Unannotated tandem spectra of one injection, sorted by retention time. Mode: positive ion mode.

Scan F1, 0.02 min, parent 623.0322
strong (>30%): 540.0057 623.0316
medium (5-30%): 331.9507 391.9723 393.9702 413.9765 415.9689 455.9879 457.9820 475.9931 477.9892 541.0059 558.0169
weak (<5%): 287.9475 559.0145

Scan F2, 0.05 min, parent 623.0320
strong (>30%): 477.9888 540.0057 623.0320
medium (5-30%): 331.9545 351.9588 393.9706 395.9686 413.9799 415.9731 455.9850 457.9854 475.9926 478.9945 541.0109 558.0162
weak (<5%): 289.9421 353.9571 559.0176

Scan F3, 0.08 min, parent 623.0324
strong (>30%): 540.0062 623.0325
medium (5-30%): 331.9521 393.9704 413.9751 415.9714 455.9879 457.9827 475.9929 477.9897 541.0112 558.0153
weak (<5%): 291.9404 351.9609 395.9702

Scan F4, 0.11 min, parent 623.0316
strong (>30%): 540.0052 623.0316
medium (5-30%): 289.9444 331.9509 351.9585 353.9523 393.9688 413.9754 415.9710 455.9889 457.9814 475.9915 477.9893 541.0108 558.0145
weak (<5%): 247.9308 329.9572

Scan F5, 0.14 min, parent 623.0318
strong (>30%): 477.9879 540.0055 558.0143 623.0320
medium (5-30%): 331.9550 351.9573 393.9694 413.9777 415.9761 455.9901 475.9936 541.0086
weak (<5%): 269.9355 353.9538 559.0150

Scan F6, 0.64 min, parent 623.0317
strong (>30%): 540.0049 623.0319
medium (5-30%): 331.9532 393.9697 413.9789 415.9734 455.9868 457.9871 475.9924 477.9914 541.0089 558.0180
weak (<5%): 289.9447 290.9288 291.9383 333.9480 351.9565 353.9547 395.9649

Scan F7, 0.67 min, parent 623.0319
strong (>30%): 477.9880 540.0056 623.0318
medium (5-30%): 289.9409 331.9554 351.9622 353.9560 393.9691 413.9738 415.9723 455.9869 475.9953 541.0085 558.0167
weak (<5%): 333.9472

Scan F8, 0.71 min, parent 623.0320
strong (>30%): 540.0057 623.0320
medium (5-30%): 289.9415 331.9542 351.9587 393.9704 413.9766 415.9700 455.9863 475.9931 477.9884 541.0076 558.0165
weak (<5%): 287.9464 290.9277 353.9554 457.9830

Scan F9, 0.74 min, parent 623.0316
strong (>30%): 540.0069 623.0331
medium (5-30%): 289.9416 331.9530 351.9604 393.9704 413.9803 415.9704 455.9897 457.9795 475.9940 477.9897 541.0095 558.0154
weak (<5%): 287.9472 291.9377 329.9586 333.9489 478.9889 559.0214

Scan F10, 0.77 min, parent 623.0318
strong (>30%): 477.9887 540.0058 623.0324
medium (5-30%): 331.9546 351.9594 393.9703 413.9756 415.9731 455.9895 475.9931 541.0110 558.0173
weak (<5%): 373.9659 559.0200

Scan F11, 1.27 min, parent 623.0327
strong (>30%): 477.9875 540.0062 623.0327
medium (5-30%): 289.9432 331.9529 353.9580 393.9722 413.9789 415.9737 455.9875 475.9956 541.0084 558.0157
weak (<5%): 291.9371 351.9562 395.9693 457.9870

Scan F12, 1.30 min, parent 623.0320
strong (>30%): 477.9886 540.0063 623.0312
medium (5-30%): 331.9522 393.9692 413.9763 415.9728 455.9861 475.9944 541.0121 558.0152
weak (<5%): 269.9402 287.9497 289.9426 290.9278 351.9603 457.9806

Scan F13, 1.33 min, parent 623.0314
strong (>30%): 540.0060 623.0318
medium (5-30%): 331.9523 351.9599 393.9688 413.9771 415.9739 455.9869 475.9937 477.9902 541.0073 558.0170
weak (<5%): 269.9350 289.9426 395.9703 457.9825

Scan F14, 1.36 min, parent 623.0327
strong (>30%): 477.9893 540.0066 558.0169 623.0326
medium (5-30%): 289.9436 331.9535 351.9604 393.9691 413.9752 415.9738 455.9868 475.9918 541.0080
weak (<5%): 353.9553 395.9672 457.9806

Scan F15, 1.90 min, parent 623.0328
strong (>30%): 477.9907 540.0043 558.0161 623.0308
medium (5-30%): 289.9405 331.9528 351.9572 393.9699 413.9760 415.9707 455.9862 457.9786 475.9952 541.0086
weak (<5%): 309.9535 395.9659 559.0187

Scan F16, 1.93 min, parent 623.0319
strong (>30%): 540.0060 623.0335
medium (5-30%): 289.9420 331.9552 351.9610 393.9692 413.9771 415.9725 455.9907 475.9934 477.9898 541.0081 558.0186
weak (<5%): 329.9555 333.9496 353.9557 457.9861 478.9855

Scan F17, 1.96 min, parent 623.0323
strong (>30%): 477.9895 540.0057 558.0176 623.0314
medium (5-30%): 331.9542 351.9630 393.9695 413.9796 415.9708 455.9877 475.9938 541.0057
weak (<5%): 373.9677 395.9655 457.9858

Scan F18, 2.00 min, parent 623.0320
strong (>30%): 477.9898 540.0051 558.0136 623.0325
medium (5-30%): 331.9527 351.9608 393.9718 413.9761 415.9680 455.9904 475.9934 541.0065 559.0165
weak (<5%): 125.9918 395.9645 457.9835 478.9901

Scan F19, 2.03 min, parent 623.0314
strong (>30%): 477.9899 540.0078 623.0331
medium (5-30%): 331.9552 351.9602 393.9706 413.9778 415.9715 455.9892 475.9935 541.0084 558.0157
weak (<5%): 245.9373 269.9360 287.9479 289.9444 333.9519 353.9553 411.9812 457.9799 478.9858

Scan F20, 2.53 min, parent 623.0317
strong (>30%): 540.0062 623.0317
medium (5-30%): 289.9416 331.9511 351.9594 393.9698 413.9789 415.9729 455.9860 457.9831 475.9946 477.9893 558.0139
weak (<5%): 248.9798 478.9890 540.9997 559.0203

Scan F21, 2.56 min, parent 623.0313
strong (>30%): 540.0067 623.0308
medium (5-30%): 331.9538 351.9602 393.9702 413.9792 415.9729 455.9886 475.9950 477.9875 541.0047 558.0159
weak (<5%): 274.9330 287.9459 289.9455 290.9280 333.9498 353.9579 457.9810

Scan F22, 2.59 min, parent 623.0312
strong (>30%): 477.9874 540.0054 623.0320
medium (5-30%): 289.9428 331.9542 351.9584 393.9719 413.9748 415.9714 455.9879 457.9861 475.9953 541.0114 558.0181
weak (<5%): 269.9361 287.9476 290.9265 291.9396 353.9544 478.9808

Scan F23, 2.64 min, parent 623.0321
strong (>30%): 540.0051 623.0300
medium (5-30%): 331.9541 351.9597 393.9706 413.9779 415.9727 455.9887 475.9930 477.9874 541.0093 558.0154 559.0211
weak (<5%): 269.9372 333.9490 395.9671

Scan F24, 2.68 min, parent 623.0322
strong (>30%): 540.0048 623.0320
medium (5-30%): 331.9540 351.9554 393.9700 413.9754 415.9711 455.9897 475.9930 477.9933 541.0101 558.0153
weak (<5%): 311.9489 333.9491 395.9675 602.0298

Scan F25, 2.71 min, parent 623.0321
strong (>30%): 477.9893 540.0049 623.0320
medium (5-30%): 290.9267 331.9545 333.9490 351.9589 393.9715 413.9767 415.9727 455.9876 475.9904 541.0121 558.0165
weak (<5%): 269.9355 289.9409 373.9644

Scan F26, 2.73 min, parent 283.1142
strong (>30%): 92.0490 108.0438 156.0111
medium (5-30%): 110.0595 130.0166
weak (<5%): 65.0382 80.0485 81.0690 93.0512 107.0833 109.0658 115.0750 119.0842 120.0556 121.0624 121.1016 123.0801 125.0964 135.1184 137.0595 137.0966 157.0990 161.0961 187.1130 193.1179 209.0821 211.0910 281.0569

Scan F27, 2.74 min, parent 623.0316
strong (>30%): 477.9895 540.0059 623.0317
medium (5-30%): 331.9556 351.9614 393.9713 413.9792 415.9711 455.9879 475.9951 478.9858 541.0048 558.0165
weak (<5%): 291.9359 311.9478 329.9572 353.9576 354.9395 373.9687 457.9863

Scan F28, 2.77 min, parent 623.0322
strong (>30%): 477.9907 540.0050 623.0316
medium (5-30%): 331.9540 351.9590 393.9740 413.9771 415.9722 455.9886 457.9831 475.9945 541.0101 558.0197
weak (<5%): 289.9437 333.9476 337.1028 395.9684

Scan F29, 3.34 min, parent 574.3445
strong (>30%): 285.1807
medium (5-30%): 72.0823 86.0972 97.0646 123.0403 157.1348 167.0835 177.0898 181.0865 185.1275 185.1612 186.1118 193.0811 209.0799 213.1597 223.0933 249.1102 251.0913 263.1283 286.1823 290.1744 309.1366 311.1475 325.1629 327.1401 329.1514 370.2729 398.2669

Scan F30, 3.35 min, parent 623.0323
strong (>30%): 540.0054 623.0324
medium (5-30%): 323.1474 331.9518 373.9639 393.9705 413.9767 415.9728 455.9836 457.9813 475.9939 477.9890 541.0099 558.0144
weak (<5%): 311.9458 353.9597 395.9671

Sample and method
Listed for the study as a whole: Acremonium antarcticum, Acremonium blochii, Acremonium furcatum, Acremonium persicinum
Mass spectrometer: impact HD
Preparation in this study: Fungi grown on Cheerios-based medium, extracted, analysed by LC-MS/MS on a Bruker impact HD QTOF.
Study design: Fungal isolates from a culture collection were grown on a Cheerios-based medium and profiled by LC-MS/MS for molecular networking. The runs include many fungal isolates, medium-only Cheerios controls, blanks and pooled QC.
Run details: method: LC-MS/MS, Bruker impact HD; medium: Cheerios-based medium
Project: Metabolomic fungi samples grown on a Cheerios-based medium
